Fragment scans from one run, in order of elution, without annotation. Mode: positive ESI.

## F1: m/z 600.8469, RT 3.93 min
143.116 (100), 600.855 (52), 515.309 (49), 129.101 (43), 284.156 (43), 441.268 (37), 171.109 (37), 175.117 (36), 514.799 (35), 298.175 (34), 120.080 (33), 459.771 (32), 393.238 (32), 201.116 (29)

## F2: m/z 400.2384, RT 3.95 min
120.080 (100), 143.117 (60), 255.144 (36), 173.128 (35), 157.097 (30), 392.745 (25), 115.960 (24), 167.080 (22), 185.090 (21), 272.171 (19), 197.101 (19), 117.960 (19), 201.124 (16), 140.079 (16)

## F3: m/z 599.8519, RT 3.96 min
120.081 (100), 599.848 (96), 441.266 (82), 514.808 (79), 143.118 (68), 171.111 (65), 468.275 (49), 298.170 (47), 441.766 (45), 159.088 (42), 515.313 (42), 272.163 (37), 171.076 (36), 469.256 (33)

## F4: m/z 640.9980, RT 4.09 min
602.023 (100), 129.103 (85), 240.138 (44), 286.135 (43), 258.140 (42), 589.287 (39), 585.260 (35), 155.079 (35), 631.483 (35), 137.084 (32), 418.241 (32), 493.832 (30), 301.824 (30), 582.041 (30)

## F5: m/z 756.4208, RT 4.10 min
325.189 (100), 756.415 (92), 226.116 (60), 326.191 (54), 589.330 (49), 424.255 (49), 198.123 (45), 227.118 (41), 706.888 (41), 496.276 (35), 398.201 (35), 493.267 (31), 200.137 (31), 490.268 (31)

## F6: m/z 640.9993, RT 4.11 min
602.026 (100), 258.153 (96), 522.223 (91), 130.086 (90), 198.128 (76), 129.102 (73), 159.112 (72), 130.107 (71), 470.217 (71), 610.263 (67), 203.106 (65), 327.171 (65), 359.209 (65), 387.214 (62)

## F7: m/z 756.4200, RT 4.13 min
756.425 (100), 226.119 (72), 129.103 (54), 325.186 (52), 167.084 (46), 706.884 (44), 198.131 (39), 598.931 (38), 181.092 (34), 520.280 (34), 707.374 (33), 155.081 (31), 544.742 (30), 143.081 (29)

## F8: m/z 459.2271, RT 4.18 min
110.071 (100), 136.075 (77), 237.121 (43), 120.081 (42), 235.117 (33), 166.060 (22), 207.123 (19), 285.135 (18), 257.138 (14), 147.112 (13), 283.142 (13), 192.101 (12), 400.158 (12), 130.086 (12)

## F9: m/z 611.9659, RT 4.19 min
237.122 (100), 235.116 (36), 110.070 (30), 265.117 (24), 120.080 (18), 166.059 (14), 136.075 (14), 129.101 (13), 589.328 (13), 147.113 (12), 192.100 (11), 441.698 (9), 266.117 (8), 207.124 (8)

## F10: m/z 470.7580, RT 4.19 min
120.080 (100), 233.164 (28), 446.260 (20), 248.158 (17), 349.208 (14), 147.112 (14), 447.265 (13), 282.143 (12), 359.190 (11), 129.102 (11), 230.148 (11), 428.247 (10), 207.110 (10), 171.112 (9)

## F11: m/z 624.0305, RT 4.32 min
622.028 (100), 540.006 (11), 477.988 (5), 475.992 (4), 558.015 (4)

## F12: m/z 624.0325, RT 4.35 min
622.028 (100), 540.005 (12), 477.988 (4), 558.015 (3), 624.034 (3), 393.971 (3)

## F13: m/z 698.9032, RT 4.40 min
229.117 (100), 183.110 (58), 129.102 (47), 226.118 (35), 247.127 (33), 575.850 (32), 201.125 (23), 325.186 (22), 230.123 (22), 526.293 (22), 185.166 (21), 157.131 (20), 552.339 (20), 517.805 (19)

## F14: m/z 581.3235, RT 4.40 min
213.159 (100), 185.164 (95), 136.074 (58), 235.147 (33), 200.138 (23), 171.075 (19), 344.689 (19), 226.150 (18), 214.161 (18), 256.145 (17), 230.075 (17), 120.081 (17), 141.103 (17), 403.225 (17)

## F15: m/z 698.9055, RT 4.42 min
229.119 (100), 226.120 (65), 183.111 (53), 201.124 (44), 129.100 (43), 325.191 (39), 247.129 (29), 693.354 (25), 517.296 (24), 147.113 (22), 477.236 (22), 120.084 (22), 582.321 (22), 482.260 (20)

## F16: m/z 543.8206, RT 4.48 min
129.102 (100), 185.164 (45), 213.163 (30), 316.153 (30), 213.089 (28), 228.171 (19), 525.297 (16), 127.085 (16), 229.120 (16), 460.267 (16), 120.082 (15), 387.217 (14), 202.124 (14), 201.085 (14)

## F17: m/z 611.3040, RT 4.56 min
173.128 (100), 136.075 (42), 129.102 (36), 120.079 (31), 201.122 (21), 240.135 (20), 359.112 (17), 407.260 (15), 130.086 (14), 221.093 (14), 482.191 (14), 245.069 (14), 147.112 (13), 401.175 (13)

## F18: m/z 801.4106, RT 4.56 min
284.198 (100), 171.110 (46), 185.163 (38), 328.182 (34), 498.282 (32), 143.117 (30), 361.221 (30), 453.294 (25), 502.201 (25), 740.403 (24), 239.171 (24), 191.085 (22), 201.128 (21), 229.116 (20)

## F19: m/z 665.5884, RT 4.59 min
622.029 (100), 129.101 (48), 275.208 (29), 623.035 (27), 443.176 (26), 383.196 (26), 185.126 (25), 136.078 (25), 401.210 (24), 327.167 (23), 257.155 (23), 217.083 (22), 558.276 (22), 259.095 (21)

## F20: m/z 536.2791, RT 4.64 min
251.120 (100), 446.259 (49), 206.099 (42), 120.079 (38), 248.160 (32), 252.125 (32), 349.210 (25), 207.108 (14), 447.263 (13), 330.180 (12), 199.109 (11), 359.187 (11), 279.114 (11), 261.157 (10)

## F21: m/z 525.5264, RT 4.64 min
120.080 (100), 207.115 (77), 129.102 (51), 244.130 (32), 175.117 (27), 235.105 (26), 197.132 (25), 261.168 (22), 201.120 (22), 419.203 (22), 157.132 (21), 334.134 (20), 183.111 (20), 245.126 (19)

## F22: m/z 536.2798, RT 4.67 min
251.121 (100), 120.080 (66), 206.099 (58), 446.260 (52), 248.160 (38), 279.116 (23), 233.163 (19), 252.123 (18), 104.052 (17), 282.144 (17), 349.207 (16), 207.109 (15), 447.262 (15), 181.097 (14)

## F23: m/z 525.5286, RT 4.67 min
120.080 (100), 207.111 (86), 129.101 (59), 243.134 (30), 364.158 (27), 235.106 (27), 226.116 (25), 173.127 (24), 215.141 (24), 419.190 (24), 199.114 (24), 277.118 (22), 187.110 (21), 110.071 (21)

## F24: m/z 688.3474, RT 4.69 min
244.161 (100), 120.079 (95), 129.100 (55), 602.024 (55), 155.080 (50), 685.374 (38), 173.124 (32), 226.119 (32), 208.115 (30), 159.086 (29), 201.120 (28), 485.263 (27), 649.992 (27), 207.115 (27)

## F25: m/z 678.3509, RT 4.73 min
129.102 (100), 120.080 (35), 484.250 (34), 227.173 (33), 453.276 (30), 155.082 (29), 267.146 (28), 187.141 (28), 136.077 (28), 169.095 (28), 367.155 (27), 430.244 (27), 284.144 (27), 244.161 (26)

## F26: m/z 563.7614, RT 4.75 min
237.123 (100), 136.075 (52), 235.118 (42), 129.100 (39), 120.081 (36), 110.072 (33), 238.132 (26), 382.152 (20), 382.185 (16), 166.060 (16), 207.123 (16), 365.167 (15), 400.161 (15), 497.201 (15)

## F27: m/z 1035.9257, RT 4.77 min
572.218 (100), 501.181 (63), 643.257 (56), 388.097 (56), 1035.917 (26), 573.216 (24), 473.187 (23), 644.260 (22), 502.186 (20), 231.059 (19), 855.391 (18), 756.339 (16), 389.094 (16), 426.148 (12)

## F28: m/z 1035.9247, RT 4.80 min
501.186 (100), 572.222 (88), 643.250 (88), 473.186 (57), 644.258 (56), 388.093 (42), 573.228 (36), 1035.929 (33), 231.059 (32), 756.338 (28), 502.178 (27), 887.298 (25), 370.083 (25), 256.165 (24)

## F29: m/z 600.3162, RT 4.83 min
201.122 (100), 110.069 (37), 129.101 (37), 199.177 (37), 173.089 (29), 342.197 (27), 229.118 (25), 533.263 (25), 120.083 (22), 284.129 (20), 538.267 (20), 328.183 (20), 258.123 (20), 462.235 (19)

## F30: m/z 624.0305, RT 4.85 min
622.028 (100), 540.005 (11), 477.989 (5), 558.016 (4)

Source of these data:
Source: Homo sapiens
Mass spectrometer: maXis
Method: aqueous extract, maXis
Material: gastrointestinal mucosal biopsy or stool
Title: Human dataset
